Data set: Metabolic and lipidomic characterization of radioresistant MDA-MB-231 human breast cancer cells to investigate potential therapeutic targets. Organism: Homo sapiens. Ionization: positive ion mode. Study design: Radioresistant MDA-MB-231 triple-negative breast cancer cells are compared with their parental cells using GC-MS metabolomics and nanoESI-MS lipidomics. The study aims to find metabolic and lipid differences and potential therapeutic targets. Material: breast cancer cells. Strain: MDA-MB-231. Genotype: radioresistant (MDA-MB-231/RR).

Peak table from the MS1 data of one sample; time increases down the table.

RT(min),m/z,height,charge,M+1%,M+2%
1.43,1041.5,2.2e4,1,95,-
1.43,795.8,2.1e4,-,-,-
1.43,752.4,2.0e4,-,-,-
1.43,813.0,2.0e4,-,-,-
1.43,1070.2,1.9e4,-,-,-
1.43,777.1,2.4e4,-,-,-
1.43,1168.5,2.2e4,-,-,-
1.44,611.8,2.7e4,-,-,-
1.44,1036.6,2.5e4,-,-,-
1.44,1036.3,2.3e4,-,-,-
1.44,586.2,2.1e4,-,-,-
1.44,785.3,3.8e4,-,-,-
1.44,734.6,3.3e4,-,-,-
1.44,895.2,2.9e4,-,-,-
1.44,831.8,2.1e4,-,-,-
1.44,532.5,1.8e4,-,-,-
1.44,578.9,3.9e4,-,-,-
1.44,763.3,2.3e4,-,-,-
1.44,613.1,2.3e4,-,-,-
1.44,718.6,2.2e4,-,-,-
1.44,746.9,2.1e4,-,-,-
1.44,836.5,1.9e4,-,-,-
1.44,585.2,3.7e4,-,-,-
1.44,944.2,2.0e4,-,-,-
1.44,722.3,1.8e4,-,-,-
1.44,609.4,2.6e4,-,-,-
1.44,615.0,2.3e4,-,-,-
1.44,687.5,2.2e4,-,-,-
1.44,504.5,2.1e4,-,-,-
1.44,835.1,2.0e4,-,-,-
1.44,670.8,1.9e4,-,-,-
1.44,769.4,1.9e4,-,-,-
1.44,806.4,1.9e4,-,-,-
1.44,724.5,1.8e4,-,-,-
1.45,1034.1,2.4e4,-,-,-
1.45,596.0,2.3e4,-,-,-
1.45,537.0,2.2e4,-,-,-
1.45,640.8,2.2e4,-,-,-
1.45,763.7,2.1e4,-,-,-
1.45,823.3,2.1e4,-,-,-
1.45,1039.3,2.0e4,-,-,-
1.45,897.5,2.2e4,-,-,-
1.45,897.8,2.1e4,-,-,-
1.45,773.4,2.1e4,-,-,-
1.45,687.6,2.0e4,-,-,-
1.45,1071.8,2.0e4,-,-,-
1.45,844.1,2.0e4,-,-,-
1.45,671.9,1.9e4,-,-,-
1.45,805.3,2.8e4,-,-,-
1.45,798.7,2.7e4,-,-,-
1.45,986.4,2.5e4,-,-,-
1.45,730.5,2.4e4,-,-,-
1.45,615.4,1.9e4,-,-,-
1.45,720.6,3.7e4,-,-,-
1.45,817.0,3.5e4,-,-,-
1.45,818.2,3.4e4,-,-,-
1.45,814.8,2.9e4,-,-,-
1.45,985.1,2.5e4,-,-,-
1.45,522.6,2.2e4,-,-,-
1.45,596.4,2.1e4,-,-,-
1.45,686.4,1.9e4,-,-,-
1.45,1044.4,1.8e4,-,-,-
1.45,703.5,2.8e4,-,-,-
1.45,799.4,2.4e4,-,-,-
1.45,772.5,2.2e4,-,-,-
1.45,1038.3,2.0e4,-,-,-
1.45,840.2,1.9e4,-,-,-
1.45,564.8,1.9e4,-,-,-
1.46,706.5,3.1e4,1,57,-
1.46,592.2,2.3e4,-,-,-
1.46,606.6,1.9e4,-,-,-
1.46,485.0,1.9e4,-,-,-
1.46,832.8,2.7e4,-,-,-
1.46,1042.3,2.6e4,-,-,-
1.46,722.4,2.0e4,-,-,-
1.46,823.9,2.0e4,-,-,-
1.46,643.2,1.8e4,-,-,-
1.46,759.5,3.7e4,-,-,-
1.46,532.1,3.4e4,-,-,-
1.46,684.2,2.5e4,-,-,-
1.46,1054.5,2.4e4,-,-,-
1.46,784.0,2.3e4,-,-,-
1.46,687.1,2.0e4,-,-,-
1.46,826.3,2.0e4,-,-,-
1.46,578.7,3.3e4,-,-,-
1.46,748.5,2.9e4,-,-,-
1.46,641.1,2.7e4,-,-,-
1.46,594.0,2.5e4,-,-,-
1.46,742.4,2.2e4,-,-,-
1.46,821.3,2.2e4,-,-,-
1.46,840.6,1.9e4,-,-,-
1.46,770.5,1.9e4,-,-,-
1.46,1033.5,1.8e4,-,-,-
1.46,804.8,3.8e4,1,60,-
1.46,896.8,3.3e4,-,-,-
1.46,734.6,3.3e4,-,-,-
1.46,815.0,3.0e4,-,-,-
1.46,671.2,2.1e4,-,-,-
1.46,632.9,1.9e4,-,-,-
1.46,813.6,1.8e4,-,-,-
1.47,782.7,3.1e4,-,-,-
1.47,790.2,2.9e4,-,-,-
1.47,576.6,2.7e4,-,-,-
1.47,625.4,2.6e4,-,-,-
1.47,614.6,1.9e4,-,-,-
1.47,1055.5,1.8e4,-,-,-
1.47,774.6,2.8e4,-,-,-
1.47,835.0,2.3e4,1,75,-
1.47,642.7,2.1e4,-,-,-
1.47,813.8,1.9e4,-,-,-
1.47,800.1,3.8e4,-,-,-
1.47,774.8,2.8e4,-,-,-
1.47,704.7,2.6e4,-,-,-
1.47,684.0,2.5e4,-,-,-
1.47,676.9,2.3e4,-,-,-
1.47,522.3,2.3e4,-,-,-
1.47,796.7,2.2e4,-,-,-
1.47,811.4,2.0e4,-,-,-
1.47,586.1,1.9e4,-,-,-
1.47,1034.8,1.8e4,-,-,-
1.47,789.5,3.5e4,1,70,-
1.47,1014.2,3.3e4,1,50,-
1.47,820.6,3.0e4,-,-,-
1.47,809.5,2.5e4,-,-,-
1.47,766.3,2.5e4,-,-,-
1.47,533.2,2.3e4,-,-,-
1.47,985.3,2.9e4,1,70,-
1.47,813.4,2.4e4,-,-,-
1.47,822.2,1.9e4,-,-,-
1.47,812.8,1.8e4,-,-,-
1.48,744.3,2.4e4,-,-,-
1.48,783.6,2.3e4,-,-,-
1.48,790.8,2.3e4,-,-,-
1.48,832.3,2.2e4,-,-,-
1.48,807.6,2.0e4,-,-,-
1.48,1010.1,3.2e4,-,-,-
1.48,747.5,2.0e4,-,-,-
1.48,809.2,1.9e4,-,-,-
1.48,614.8,1.9e4,-,-,-
1.48,804.9,3.8e4,-,-,-
1.48,895.4,2.6e4,-,-,-
1.48,719.5,1.9e4,-,-,-
1.48,720.1,2.9e4,-,-,-
1.48,1034.9,2.8e4,1,86,-
1.48,809.4,2.2e4,-,-,-
1.49,832.8,2.8e4,-,-,-
1.49,1037.7,2.4e4,-,-,-
1.49,613.1,2.0e4,-,-,-
1.49,1033.8,1.9e4,-,-,-
1.49,592.6,3.3e4,-,-,-
1.49,508.7,2.4e4,-,-,-
1.49,792.5,2.3e4,1,74,-
1.49,790.9,2.0e4,-,-,-
1.49,676.0,2.0e4,-,-,-
1.49,1043.9,1.8e4,-,-,-
1.49,595.2,3.5e4,-,-,-
1.49,811.6,2.0e4,-,-,-
1.49,896.2,3.6e4,-,-,-
1.49,577.2,3.1e4,-,-,-
1.49,776.1,2.6e4,-,-,-
1.49,834.1,2.3e4,-,-,-
1.49,703.5,2.8e4,-,-,-
1.49,642.3,2.4e4,-,-,-
1.49,685.3,2.0e4,-,-,-
1.50,776.4,2.2e4,-,-,-
1.50,590.9,2.0e4,-,-,-
1.50,808.5,3.2e4,-,-,-
1.50,1008.8,2.6e4,-,-,-
1.50,730.6,2.2e4,-,-,-
1.50,780.9,1.8e4,-,-,-
1.50,616.9,1.8e4,-,-,-
1.50,523.1,1.8e4,-,-,-
1.50,785.2,3.8e4,-,-,-
1.50,744.5,2.6e4,-,-,-
1.50,579.2,2.5e4,-,-,-
1.50,721.6,2.5e4,-,-,-
1.50,835.4,2.5e4,-,-,-
1.50,624.9,2.2e4,-,-,-
1.50,844.2,2.0e4,1,63,-
1.50,780.4,1.9e4,-,-,-
1.50,752.4,1.9e4,-,-,-
1.50,764.4,1.9e4,-,-,-
1.50,1020.2,1.8e4,-,-,-
1.50,537.3,1.8e4,-,-,-
1.50,585.2,3.8e4,-,-,-
1.50,799.3,2.5e4,-,-,-
1.50,592.1,2.1e4,-,-,-
1.50,842.9,2.1e4,-,-,-
1.50,677.1,2.1e4,-,-,-
1.50,564.4,2.1e4,-,-,-
1.50,626.6,2.0e4,-,-,-
1.50,1042.4,1.9e4,-,-,-
1.50,748.3,1.8e4,-,-,-
1.51,782.7,2.9e4,-,-,-
1.51,576.1,2.6e4,-,-,-
1.51,703.5,2.1e4,-,-,-
1.51,806.6,2.0e4,-,-,-
1.51,642.2,2.4e4,1,65,-
1.51,1015.5,1.9e4,-,-,-
1.51,616.4,1.8e4,-,-,-
1.51,768.4,3.3e4,-,-,-
1.51,796.3,2.7e4,1,64,-
1.51,798.9,2.6e4,-,-,-
1.51,704.5,2.6e4,-,-,-
1.51,821.2,2.4e4,-,-,-
1.51,612.5,2.3e4,-,-,-
1.51,607.5,2.3e4,-,-,-
1.51,595.9,2.3e4,-,-,-
1.51,611.2,2.9e4,-,-,-
1.51,783.5,2.7e4,1,78,-
1.51,706.5,2.5e4,-,-,-
1.51,823.0,2.2e4,-,-,-
1.51,824.4,1.9e4,-,-,-
1.51,774.6,3.1e4,-,-,-
1.51,1037.2,2.7e4,1,76,-
1.51,684.4,2.5e4,-,-,-
1.51,508.9,2.1e4,-,-,-
1.51,626.2,1.8e4,-,-,-
1.51,598.5,1.8e4,-,-,-
1.52,820.8,3.2e4,-,-,-
1.52,718.4,2.7e4,-,-,-
1.52,721.2,2.5e4,1,50,-
1.52,615.9,2.1e4,-,-,-
1.52,579.6,2.1e4,-,-,-
1.52,735.5,2.0e4,-,-,-
1.52,825.1,1.9e4,-,-,-
1.52,608.6,3.2e4,-,-,-
1.52,746.7,2.8e4,-,-,-
1.52,1040.4,2.1e4,1,70,-
1.52,752.3,2.0e4,-,-,-
1.52,750.3,1.9e4,-,-,-
1.52,775.3,3.0e4,-,-,-
1.52,775.1,2.8e4,-,-,-
1.52,806.4,2.6e4,-,-,-
1.52,684.2,2.5e4,-,-,-
1.52,608.2,2.3e4,-,-,-
1.52,814.9,2.8e4,-,-,-
1.52,594.2,2.6e4,-,-,-
1.52,834.3,2.6e4,-,-,-
1.52,794.4,2.2e4,-,-,-
1.52,671.1,1.9e4,-,-,-
1.52,523.5,1.9e4,-,-,-
1.52,610.2,3.5e4,-,-,-
1.52,734.5,3.3e4,-,-,-
1.52,1034.4,2.6e4,-,-,-
1.52,814.6,2.1e4,-,-,-
1.53,564.2,2.8e4,-,-,-
1.53,799.0,2.5e4,-,-,-
1.53,613.0,2.1e4,-,-,-
1.53,1014.8,2.0e4,-,-,-
1.53,769.5,1.9e4,1,62,-
1.53,480.6,1.8e4,-,-,-
1.53,578.8,3.6e4,-,-,-
1.53,817.8,2.7e4,-,-,-
1.53,810.6,2.6e4,-,-,-
1.53,833.3,2.3e4,-,-,-
1.53,772.6,2.0e4,1,72,-
1.53,686.5,1.9e4,-,-,-
1.53,721.2,2.4e4,-,-,-
1.53,774.2,2.3e4,-,-,-
1.53,825.0,2.2e4,-,-,-
1.53,730.5,2.0e4,-,-,-
1.53,800.0,3.1e4,-,-,-
1.53,782.6,2.7e4,-,-,-
1.53,762.8,2.5e4,-,-,-
1.53,799.4,2.4e4,-,-,-
1.53,766.6,2.0e4,-,-,-
1.53,830.1,1.9e4,-,-,-
1.53,909.0,1.8e4,-,-,-
1.53,707.5,2.2e4,-,-,-
1.53,747.5,2.2e4,-,-,-
1.53,719.4,2.1e4,-,-,-
1.54,585.1,3.1e4,-,-,-
1.54,721.5,2.5e4,-,-,-
1.54,918.3,2.2e4,-,-,-
1.54,985.7,2.6e4,-,-,-
1.54,625.4,2.5e4,-,-,-
1.54,814.2,2.3e4,-,-,-
1.54,625.1,2.2e4,-,-,-
1.54,783.1,2.2e4,-,-,-
1.54,798.0,2.0e4,-,-,-
1.54,768.8,1.8e4,-,-,-
1.54,585.2,3.7e4,1,44,-
1.54,685.1,2.3e4,-,-,-
1.54,532.6,2.1e4,-,-,-
1.54,763.2,2.0e4,-,-,-
1.54,641.1,2.0e4,-,-,-
1.54,826.7,2.0e4,-,-,-
1.54,522.5,2.0e4,-,-,-
1.54,746.5,3.7e4,-,-,-
1.54,703.6,3.4e4,-,-,-
1.54,785.2,3.3e4,-,-,-
1.54,592.8,3.3e4,-,-,-
1.54,703.8,3.0e4,-,-,-
1.54,792.5,2.5e4,-,-,-
1.54,778.5,2.1e4,-,-,-
1.54,638.7,1.9e4,-,-,-
1.54,778.3,1.8e4,-,-,-
1.54,1034.0,2.6e4,-,-,-
1.54,824.4,2.0e4,-,-,-
1.54,598.8,2.0e4,1,58,-
1.54,1087.3,1.9e4,-,-,-
1.54,834.7,1.9e4,-,-,-
1.54,986.5,1.9e4,-,-,-
1.54,763.6,1.8e4,-,-,-
1.54,791.9,1.8e4,1,79,-
1.55,508.6,2.9e4,-,-,-
1.55,794.5,2.6e4,-,-,-
1.55,1042.8,2.0e4,-,-,-
1.55,766.3,2.0e4,-,-,-
1.55,784.6,3.9e4,-,-,-
1.55,1009.0,3.6e4,-,-,-
1.55,746.5,3.5e4,-,-,-
1.55,815.3,3.0e4,-,-,-
1.55,718.4,2.6e4,1,62,-
1.55,986.4,2.3e4,-,-,-
1.55,773.4,2.2e4,-,-,-
1.55,806.1,2.0e4,1,79,-
1.55,1061.1,1.9e4,-,-,-
1.55,532.2,3.6e4,-,-,-
1.55,608.5,2.7e4,-,-,-
1.55,504.6,2.3e4,-,-,-
1.55,834.2,2.3e4,1,78,-
1.55,825.7,2.1e4,-,-,-
1.55,580.0,2.1e4,-,-,-
1.55,745.5,2.0e4,-,-,-
1.55,623.3,2.0e4,-,-,-
1.55,531.7,1.9e4,-,-,-
1.55,932.0,1.9e4,-,-,-
1.55,986.4,2.3e4,-,-,-
1.55,1070.4,2.2e4,-,-,-
1.55,809.4,2.0e4,-,-,-
1.55,840.9,1.9e4,-,-,-
1.55,563.8,1.9e4,-,-,-
1.55,1072.4,1.8e4,-,-,-
1.56,796.5,2.4e4,-,-,-
1.56,744.4,2.3e4,-,-,-
1.56,702.3,2.2e4,-,-,-
1.56,686.9,2.2e4,-,-,-
1.56,762.6,3.6e4,1,45,-
1.56,816.9,3.4e4,-,-,-
1.56,734.6,3.4e4,-,-,-
1.56,895.1,2.9e4,-,-,-
1.56,1037.6,2.0e4,-,-,-
1.56,842.8,1.9e4,-,-,-
1.56,1039.6,1.8e4,-,-,-
1.56,704.8,2.5e4,-,-,-
1.56,576.9,2.2e4,-,-,-
1.56,808.6,3.0e4,-,-,-
1.56,684.1,2.8e4,-,-,-
1.56,1033.7,2.1e4,-,-,-
1.56,766.4,1.8e4,-,-,-
1.56,1014.0,3.8e4,1,65,-
1.56,819.9,3.8e4,-,-,-
1.56,756.6,2.8e4,-,-,-
1.56,627.1,2.8e4,-,-,-
1.56,798.3,2.1e4,-,-,-
1.56,750.3,2.1e4,-,-,-
1.56,1069.0,2.0e4,-,-,-
1.56,769.4,1.8e4,-,-,-
1.57,733.5,3.4e4,-,-,-
1.57,688.0,2.8e4,-,-,-
1.57,562.8,2.6e4,-,-,-
1.57,810.5,2.3e4,-,-,-
1.57,735.5,2.3e4,-,-,-
1.57,504.6,2.1e4,-,-,-
1.57,811.5,2.0e4,-,-,-
1.57,763.4,2.0e4,-,-,-
1.57,598.1,1.9e4,-,-,-
1.57,1036.3,2.9e4,-,-,-
1.57,733.1,2.6e4,-,-,-
1.57,617.0,1.8e4,-,-,-
1.57,768.4,3.3e4,-,-,-
1.57,631.1,2.5e4,-,-,-
1.57,763.0,2.5e4,-,-,-
1.57,676.1,1.9e4,-,-,-
1.57,1055.7,1.8e4,-,-,-
1.57,759.5,3.0e4,-,-,-
1.57,735.5,1.9e4,-,-,-
1.58,782.5,3.1e4,-,-,-
1.58,706.5,3.0e4,-,-,-
1.58,730.6,2.6e4,-,-,-
1.58,848.6,1.8e4,-,-,-
1.58,836.3,1.8e4,-,-,-
1.58,595.1,3.7e4,1,34,-
1.58,721.4,2.5e4,1,46,-
1.58,705.4,2.3e4,-,-,-
1.58,772.5,2.3e4,-,-,-
1.58,795.8,1.9e4,-,-,-
1.58,746.6,3.8e4,-,-,-
1.58,759.4,3.3e4,-,-,-
1.58,721.2,2.5e4,1,47,-
1.58,639.1,1.9e4,-,-,-
1.58,823.0,2.4e4,-,-,-
1.58,609.7,2.4e4,-,-,-
1.58,824.7,2.2e4,-,-,-
1.58,522.2,2.1e4,-,-,-
1.58,686.0,2.0e4,-,-,-
1.59,796.6,2.9e4,-,-,-
1.59,593.7,2.6e4,-,-,-
